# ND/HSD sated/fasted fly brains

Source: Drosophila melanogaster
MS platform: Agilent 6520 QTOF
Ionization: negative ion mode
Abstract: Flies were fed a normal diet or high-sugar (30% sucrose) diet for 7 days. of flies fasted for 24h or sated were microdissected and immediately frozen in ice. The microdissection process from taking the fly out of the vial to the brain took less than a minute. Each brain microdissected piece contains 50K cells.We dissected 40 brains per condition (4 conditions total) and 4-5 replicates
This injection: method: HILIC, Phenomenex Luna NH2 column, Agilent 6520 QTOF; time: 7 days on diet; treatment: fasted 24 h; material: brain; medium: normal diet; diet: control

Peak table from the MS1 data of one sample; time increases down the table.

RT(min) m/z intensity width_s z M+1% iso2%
19.30 334.870 7.1e2 6 - - -
19.31 578.818 1.8e3 17 - - -
19.31 412.827 1.8e3 24 - - -
19.31 171.139 7.7e2 73 - - -
19.31 314.907 7.6e2 10 - - -
19.31 638.782 6.3e2 20 - - -
19.33 430.837 1.0e3 15 - - -
19.33 443.905 7.6e2 7 - - -
19.33 388.972 6.7e2 23 - - -
19.33 418.911 6.5e2 7 - - -
19.35 270.934 1.1e3 15 - - -
19.35 365.932 1.1e3 8 - - -
19.35 340.931 1.0e3 9 - - -
19.35 176.932 9.1e2 17 - - -
19.35 587.027 8.7e2 7 - - -
19.35 552.821 8.4e2 30 - - -
19.35 197.955 8.3e2 10 - - -
19.35 358.880 7.4e2 24 - - -
19.35 415.875 6.4e2 25 - - -
19.36 255.234 1.1e3 10 - - -
19.36 270.936 1.1e3 8 - - -
19.36 365.925 1.0e3 8 - - -
19.36 500.838 8.5e2 14 - - -
19.36 577.823 7.8e2 13 - - -
19.36 133.011 7.7e2 8 - - -
19.36 522.882 7.4e2 10 - - -
19.36 127.077 6.9e2 6 - - -
19.36 580.815 6.7e2 16 - - -
19.36 208.069 6.5e2 29 - - -
19.38 270.881 1.5e3 18 - - -
19.38 171.067 9.0e2 7 - - -
19.38 490.805 8.4e2 14 - - -
19.38 354.857 6.4e2 15 - - -
19.38 88.990 6.4e2 7 - - -
19.40 440.872 1.7e3 15 - - -
19.40 196.907 1.1e3 13 - - -
19.40 364.890 8.3e2 18 - - -
19.41 380.905 8.6e2 23 - - -
19.41 134.973 8.6e2 24 - - -
19.41 177.042 8.2e2 16 - - -
19.41 176.982 7.7e2 16 - - -
19.41 371.869 7.7e2 17 - - -
19.41 458.833 6.9e2 11 - - -
19.43 398.863 1.8e3 17 - - -
19.43 192.904 1.7e3 22 - - -
19.43 473.846 1.3e3 23 - - -
19.43 143.107 9.6e2 37 - - -
19.45 176.046 1.3e3 14 - - -
19.45 98.954 1.3e3 14 - - -
19.45 214.916 1.1e3 5 - - -
19.45 283.268 7.4e2 6 - - -
19.45 656.794 6.8e2 22 - - -
19.45 457.053 6.2e2 4 - - -
19.46 664.113 7.4e2 9 - - -
19.46 141.016 6.7e2 30 - - -
19.48 784.149 1.9e3 9 1 31 -
19.48 248.974 1.3e3 23 - - -
19.50 138.939 1.1e3 24 - - -
19.50 520.018 7.5e2 6 - - -
19.51 383.062 1.6e3 7 - - -
19.51 675.976 1.2e3 4 - - -
19.51 426.036 1.2e3 4 - - -
19.51 639.952 1.2e3 6 - - -
19.51 587.973 8.6e2 4 - - -
19.53 595.004 1.5e3 8 - - -
19.53 383.055 1.4e3 9 - - -
19.53 450.031 1.2e3 6 - - -
19.53 211.000 1.1e3 8 - - -
19.53 428.009 1.1e3 6 - - -
19.53 421.037 1.0e3 4 - - -
19.53 605.984 8.3e2 7 - - -
19.53 363.075 7.0e2 10 - - -
19.53 505.982 6.4e2 5 - - -
19.53 285.095 6.3e2 8 - - -
19.55 708.137 1.6e3 6 - - -
19.55 330.900 1.2e3 8 - - -
19.55 399.030 8.9e2 7 - - -
19.55 715.101 8.7e2 5 - - -
19.55 59.015 8.5e2 6 - - -
19.56 255.232 1.1e3 9 - - -
19.56 354.048 6.3e2 6 - - -
19.58 294.884 1.7e3 8 - - -
19.60 459.051 1.7e3 9 - - -
19.60 481.987 1.2e3 8 - - -
19.60 512.083 1.0e3 8 - - -
19.60 283.265 7.2e2 63 - - -
19.63 157.124 1.4e3 143 - - -
19.63 152.931 7.7e2 60 - - -
19.63 376.841 6.7e2 9 - - -
19.63 227.201 6.5e2 27 - - -
19.65 78.044 1.5e3 17 - - -
19.66 353.027 1.3e3 11 - - -
19.66 143.011 9.5e2 9 - - -
19.66 300.951 6.7e2 16 - - -
19.68 255.234 1.4e3 22 - - -
19.68 274.903 9.4e2 7 - - -
19.70 202.974 1.6e3 13 - - -
19.73 115.075 6.8e2 7 - - -
19.73 290.881 6.5e2 13 - - -
19.75 96.970 1.5e3 24 - - -
19.75 434.829 7.2e2 10 - - -
19.78 196.929 1.5e3 37 - - -
19.78 212.905 9.2e2 10 - - -
19.78 360.869 6.4e2 18 - - -
19.81 118.951 8.8e2 23 - - -
19.81 305.047 7.6e2 6 - - -
19.81 280.910 7.5e2 23 - - -
19.85 356.855 1.6e3 14 - - -
19.86 352.860 1.4e3 12 - - -
19.86 394.843 1.3e3 39 - - -
19.86 176.044 8.5e2 15 - - -
19.88 278.918 1.3e3 32 - - -
19.88 444.027 6.8e2 10 - - -
19.88 230.909 6.5e2 22 - - -
19.90 316.873 1.0e3 19 - - -
19.91 392.858 1.7e3 10 - - -
19.91 274.897 1.3e3 18 - - -
19.91 276.891 1.0e3 9 - - -
19.91 358.888 9.6e2 9 - - -
19.91 478.824 8.0e2 8 - - -
19.91 370.860 7.6e2 6 - - -
19.91 115.077 6.3e2 17 - - -
19.93 256.898 1.8e3 25 - - -
19.93 468.845 1.5e3 13 - - -
19.93 337.893 1.5e3 14 - - -
19.93 477.830 8.4e2 8 - - -
19.93 510.798 7.2e2 17 - - -
19.93 340.886 7.2e2 8 - - -
19.93 426.887 7.0e2 14 - - -
19.93 454.821 6.2e2 13 - - -
19.95 408.875 1.6e3 15 1 32 36
19.95 450.833 1.6e3 15 - - -
19.95 214.936 1.3e3 10 - - -
19.95 260.913 1.1e3 24 - - -
19.95 470.839 7.8e2 4 - - -
19.95 512.794 7.8e2 6 - - -
19.95 340.880 7.5e2 19 - - -
19.95 967.999 7.4e2 48 - - -
19.95 331.898 6.3e2 14 - - -
19.96 416.862 1.7e3 12 - - -
19.96 408.880 1.7e3 12 1 31 34
19.96 486.855 1.3e3 7 1 39 -
19.96 253.923 1.1e3 6 - - -
19.96 536.802 6.4e2 10 - - -
19.96 807.985 6.4e2 13 - - -
19.98 313.890 1.6e3 10 - - -
19.98 554.809 1.0e3 9 1 41 -
19.98 475.837 8.7e2 7 - - -
19.98 295.880 8.5e2 12 - - -
19.98 233.926 7.4e2 12 - - -
19.98 452.821 7.2e2 19 - - -
19.98 174.047 6.9e2 24 - - -
19.98 564.831 6.3e2 24 - - -
19.98 546.824 6.2e2 9 - - -
20.00 235.913 1.5e3 16 - - -
20.00 348.906 6.5e2 9 - - -
20.01 691.984 6.4e2 12 - - -
20.05 292.086 1.4e3 19 1 23 -
20.05 270.879 1.2e3 12 - - -
20.05 306.078 1.1e3 10 - - -
20.05 138.938 8.6e2 12 - - -
20.08 150.937 1.1e3 48 - - -
20.10 254.957 8.1e2 23 - - -
20.11 202.975 1.2e3 14 - - -
20.11 176.979 1.1e3 12 - - -
20.11 354.044 1.0e3 9 - - -
20.11 212.908 8.7e2 16 - - -
20.11 214.932 8.5e2 6 - - -
20.15 486.860 7.8e2 18 - - -
20.15 295.883 7.2e2 25 - - -
20.15 198.952 6.9e2 13 - - -
20.16 486.854 7.2e2 23 - - -
20.16 316.869 6.3e2 8 - - -
20.18 192.903 1.4e3 20 - - -
20.18 996.011 1.4e3 483 - - -
20.18 173.078 7.1e2 15 - - -
20.18 392.864 6.7e2 15 - - -
20.20 329.030 9.0e2 41 - - -
20.20 412.822 8.0e2 8 - - -
20.20 468.845 7.9e2 28 - - -
20.21 255.233 1.2e3 35 - - -
20.25 212.911 7.3e2 24 - - -
20.28 235.913 8.8e2 7 - - -
20.30 248.974 1.1e3 19 - - -
20.31 272.088 8.5e2 14 - - -
20.33 260.917 9.1e2 11 - - -
20.33 176.045 9.0e2 33 - - -
20.35 351.860 9.4e2 13 - - -
20.35 152.932 7.6e2 65 - - -
20.36 176.895 1.8e3 12 - - -
20.36 428.836 1.7e3 11 - - -
20.36 176.928 1.3e3 7 - - -
20.36 137.023 7.6e2 12 - - -
20.36 174.047 7.0e2 14 - - -
20.36 458.825 6.5e2 18 - - -
20.38 116.929 1.8e3 12 - - -
20.38 195.906 1.4e3 10 - - -
20.38 181.013 1.0e3 11 - - -
20.40 430.834 1.2e3 23 - - -
20.41 506.816 8.1e2 10 - - -
